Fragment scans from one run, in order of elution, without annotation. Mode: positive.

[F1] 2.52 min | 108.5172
# m/z | Rel. Int.
77.999 | 100.0
87.001 | 80.0
98.012 | 73.3
100.945 | 48.3

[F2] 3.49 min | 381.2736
# m/z | Rel. Int.
88.041 | 9.4
103.051 | 10.7
105.067 | 12.0
110.072 | 12.0
133.103 | 16.9
167.033 | 11.7
181.051 | 9.1
183.151 | 40.9
198.080 | 11.0
199.132 | 100.0
200.130 | 10.7
200.179 | 8.8
205.126 | 12.0
218.932 | 10.4
220.028 | 13.3
227.178 | 11.4
267.022 | 14.9
283.137 | 9.1
292.137 | 12.7
292.191 | 8.8
299.221 | 12.3
301.136 | 9.4
311.268 | 13.0
316.662 | 9.7
316.913 | 9.4
330.109 | 11.7
336.162 | 12.0
339.081 | 14.9
339.653 | 17.9
343.110 | 9.7
352.891 | 9.1
360.265 | 13.0
364.229 | 16.2
367.067 | 12.0
370.159 | 12.3
379.212 | 9.1

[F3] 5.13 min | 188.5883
# m/z | Rel. Int.
103.059 | 63.9
104.986 | 78.7
127.028 | 78.7
130.076 | 57.4
131.089 | 80.3
132.979 | 42.6
147.083 | 32.8
147.933 | 80.3
148.105 | 88.5
153.013 | 52.4
161.051 | 26.2
163.060 | 100.0
163.099 | 52.4
165.111 | 62.3
165.940 | 24.6
170.125 | 52.4
177.984 | 37.7
178.226 | 36.1
178.805 | 70.5
178.940 | 59.0
186.072 | 70.5

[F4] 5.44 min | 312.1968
# m/z | Rel. Int.
98.002 | 8.3
104.052 | 9.8
107.088 | 8.7
116.049 | 7.4
117.055 | 7.8
122.106 | 8.5
129.067 | 8.3
130.063 | 15.4
131.086 | 10.0
133.107 | 7.3
143.093 | 11.8
156.083 | 8.7
157.977 | 8.3
167.071 | 10.3
169.097 | 8.9
170.090 | 11.1
171.097 | 10.3
172.107 | 7.6
181.094 | 7.3
185.045 | 7.3
191.090 | 7.3
192.081 | 8.0
197.115 | 7.8
203.106 | 7.8
225.160 | 8.0
227.181 | 12.7
236.145 | 7.6
238.154 | 9.6
239.869 | 7.6
248.071 | 8.5
256.165 | 7.4
263.173 | 7.3
269.161 | 7.3
275.202 | 9.4
293.232 | 9.6
312.199 | 100.0

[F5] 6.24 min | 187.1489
# m/z | Rel. Int.
74.982 | 2.9
92.063 | 5.6
93.073 | 4.4
94.073 | 4.7
95.085 | 8.9
103.053 | 3.4
105.075 | 3.5
107.082 | 6.3
115.050 | 1.3
117.072 | 7.8
119.085 | 2.9
131.086 | 10.7
132.088 | 4.2
143.087 | 5.6
144.093 | 3.6
145.103 | 16.6
146.102 | 7.9
147.121 | 4.8
155.981 | 1.1
158.109 | 4.4
159.117 | 12.2
160.121 | 4.5
164.113 | 2.9
165.121 | 3.4
168.898 | 3.2
171.099 | 3.5
181.950 | 2.3
181.974 | 2.9
187.149 | 100.0

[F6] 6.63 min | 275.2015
# m/z | Rel. Int.
79.056 | 9.0
81.069 | 14.7
87.042 | 11.6
91.052 | 9.4
95.087 | 9.7
97.065 | 10.5
105.068 | 19.8
107.054 | 11.0
107.086 | 21.8
108.091 | 11.0
119.086 | 33.4
123.081 | 9.2
130.078 | 9.4
131.088 | 44.8
137.098 | 11.2
143.088 | 14.9
144.094 | 9.4
145.101 | 25.5
146.103 | 11.4
157.105 | 22.2
159.121 | 10.5
160.123 | 10.3
161.130 | 13.6
170.107 | 11.6
171.117 | 32.1
172.120 | 16.9
177.105 | 9.7
183.128 | 9.7
198.150 | 10.5
213.165 | 100.0
213.221 | 16.3
214.178 | 14.9
215.177 | 9.7
215.784 | 11.2
231.174 | 20.2
275.202 | 90.1

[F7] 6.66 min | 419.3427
# m/z | Rel. Int.
91.051 | 1.4
112.044 | 1.4
114.107 | 1.5
116.963 | 1.7
130.078 | 1.4
143.090 | 1.3
147.120 | 1.6
149.033 | 1.3
157.086 | 1.5
174.127 | 1.8
178.021 | 1.8
190.158 | 1.7
191.168 | 1.5
201.141 | 1.3
210.125 | 1.6
221.153 | 1.4
246.204 | 1.3
254.196 | 1.6
257.200 | 1.6
267.194 | 2.2
285.232 | 1.2
288.278 | 2.0
294.087 | 1.5
295.212 | 3.5
296.217 | 1.6
298.255 | 1.5
300.298 | 1.3
313.273 | 1.3
326.736 | 1.3
347.265 | 1.4
350.264 | 1.4
383.116 | 1.5
385.318 | 1.5
395.260 | 1.4
417.328 | 2.5
419.342 | 100.0

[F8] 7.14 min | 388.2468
# m/z | Rel. Int.
85.101 | 4.7
95.084 | 11.6
145.035 | 5.4
155.098 | 4.6
158.089 | 7.4
176.107 | 5.3
184.083 | 9.3
194.117 | 11.6
195.119 | 6.0
212.132 | 5.6
217.194 | 5.9
227.145 | 5.4
229.104 | 4.7
231.012 | 4.7
233.087 | 5.9
233.120 | 7.4
243.116 | 5.4
246.183 | 6.8
259.143 | 5.0
275.285 | 7.4
276.120 | 12.0
278.131 | 7.5
288.160 | 6.7
292.079 | 8.9
297.092 | 6.5
302.220 | 7.2
305.214 | 5.4
306.226 | 6.1
330.257 | 6.5
350.269 | 6.0
366.754 | 5.3
371.257 | 8.4
378.780 | 9.2
381.184 | 7.0
386.364 | 16.1
388.245 | 100.0

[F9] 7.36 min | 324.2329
# m/z | Rel. Int.
81.095 | 20.3
110.093 | 11.3
120.966 | 14.4
129.065 | 11.7
132.091 | 12.7
133.108 | 16.1
134.091 | 11.3
137.085 | 21.3
143.078 | 13.1
145.100 | 11.3
155.080 | 12.0
156.089 | 25.8
159.117 | 24.1
171.115 | 11.3
178.078 | 11.3
185.128 | 11.3
186.131 | 24.1
187.100 | 12.0
198.119 | 11.7
200.105 | 36.1
200.125 | 15.1
206.201 | 11.3
211.144 | 15.1
214.125 | 12.4
215.101 | 11.7
216.138 | 16.1
222.222 | 11.7
229.173 | 12.0
254.152 | 13.1
263.173 | 13.7
269.112 | 11.7
296.240 | 13.1
297.267 | 15.5
305.260 | 13.7
309.293 | 12.4
324.232 | 100.0

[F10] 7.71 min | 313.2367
# m/z | Rel. Int.
79.051 | 32.5
95.083 | 43.7
99.047 | 42.1
103.051 | 33.3
114.135 | 34.1
124.081 | 25.4
127.038 | 100.0
128.043 | 32.5
128.951 | 23.0
133.096 | 16.7
134.103 | 27.8
145.047 | 28.6
147.066 | 26.2
153.092 | 30.2
155.061 | 24.6
159.081 | 38.1
163.147 | 23.0
167.074 | 31.0
175.107 | 14.3
175.144 | 23.8
183.105 | 51.6
184.104 | 23.0
185.116 | 30.2
201.108 | 92.9
228.168 | 21.4
231.151 | 35.7
238.077 | 24.6
244.209 | 28.6
253.252 | 26.2
254.133 | 41.3
271.148 | 28.6
272.180 | 23.8
282.247 | 23.8
295.220 | 31.7
307.055 | 23.0
309.096 | 16.7

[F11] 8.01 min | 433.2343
# m/z | Rel. Int.
99.121 | 49.5
129.069 | 37.6
131.078 | 33.0
150.093 | 17.4
183.116 | 33.9
193.052 | 29.3
195.105 | 31.2
196.123 | 25.7
199.074 | 41.3
221.126 | 23.9
231.067 | 33.0
257.121 | 26.6
259.129 | 54.2
264.177 | 28.4
269.115 | 33.9
285.110 | 33.9
299.272 | 18.3
311.162 | 31.2
343.120 | 19.3
347.188 | 31.2
348.066 | 44.0
357.282 | 26.6
359.242 | 36.7
369.306 | 19.3
376.224 | 43.1
379.238 | 45.9
399.311 | 25.7
399.350 | 19.3
404.265 | 31.2
415.431 | 30.3
419.306 | 28.4
431.219 | 49.5
431.254 | 21.1
431.316 | 26.6
433.235 | 100.0

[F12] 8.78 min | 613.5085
# m/z | Rel. Int.
131.094 | 15.4
149.084 | 18.3
161.102 | 16.1
175.152 | 19.4
177.128 | 16.5
217.173 | 16.5
222.127 | 20.1
237.131 | 14.6
260.271 | 15.7
261.112 | 14.6
271.128 | 20.5
308.205 | 17.6
315.280 | 20.1
323.162 | 20.9
371.342 | 100.0
372.345 | 50.6
374.367 | 21.2
391.304 | 26.4
393.284 | 16.1
410.263 | 16.8
419.267 | 15.0
419.318 | 16.5
420.351 | 15.0
474.343 | 15.0
477.294 | 17.2
478.410 | 19.0
492.057 | 15.0
541.423 | 17.9
541.460 | 17.6
578.422 | 23.8
584.501 | 16.1
610.439 | 16.5
610.492 | 35.2
611.399 | 22.3
611.455 | 40.3
611.497 | 37.0

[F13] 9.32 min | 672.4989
# m/z | Rel. Int.
170.095 | 7.8
183.114 | 6.6
191.091 | 8.2
192.101 | 6.6
210.143 | 8.0
256.191 | 9.9
259.227 | 6.8
262.254 | 7.4
272.206 | 7.1
272.240 | 6.8
274.225 | 8.6
274.246 | 10.0
280.214 | 7.4
304.196 | 8.6
344.214 | 6.6
347.218 | 8.3
374.265 | 6.6
387.284 | 9.1
396.250 | 6.4
402.282 | 22.6
403.279 | 17.3
416.312 | 8.2
430.315 | 18.8
431.316 | 9.9
454.328 | 6.4
472.342 | 6.4
516.462 | 6.9
534.489 | 12.7
544.376 | 100.0
545.381 | 28.7
546.397 | 18.4
666.159 | 6.8
669.432 | 6.9
670.373 | 6.6
670.477 | 14.4
672.498 | 68.8

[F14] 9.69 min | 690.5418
# m/z | Rel. Int.
115.112 | 13.2
137.103 | 10.2
141.158 | 13.7
143.043 | 11.1
159.116 | 11.7
197.090 | 13.5
241.077 | 10.8
250.214 | 11.1
296.256 | 16.4
308.154 | 11.4
323.227 | 12.0
362.298 | 14.0
363.328 | 12.9
364.314 | 10.8
380.314 | 29.5
381.351 | 10.8
408.349 | 13.7
408.972 | 10.8
422.345 | 42.1
422.383 | 15.8
452.397 | 15.8
462.393 | 22.8
464.324 | 11.1
474.387 | 14.9
481.202 | 12.0
490.390 | 23.7
499.380 | 12.3
536.419 | 15.2
540.512 | 11.7
562.868 | 12.6
589.498 | 11.7
646.530 | 12.0
648.463 | 11.4
688.464 | 23.1
688.522 | 15.2
690.544 | 100.0

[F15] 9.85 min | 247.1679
# m/z | Rel. Int.
99.052 | 4.2
124.089 | 100.0
125.042 | 7.0
125.089 | 8.8
126.093 | 5.3
148.087 | 12.5
163.099 | 6.9
165.113 | 4.8
190.102 | 5.9
205.132 | 4.2
206.138 | 6.2
247.169 | 27.9

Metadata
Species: Porites lobata
MS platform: maXis
Study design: Untargeted positive-mode LC-MS profiling of a marine tide pool community in Hawaii, sampling corals and surrounding sea water. Samples from Montipora capitata, Montipora flabellata and Porites lobata are compared with day and night water blanks.
Method: positive mode LC-MS, maXis
Data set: Waiopae Positive LCMS profile
Keywords: marine
Repository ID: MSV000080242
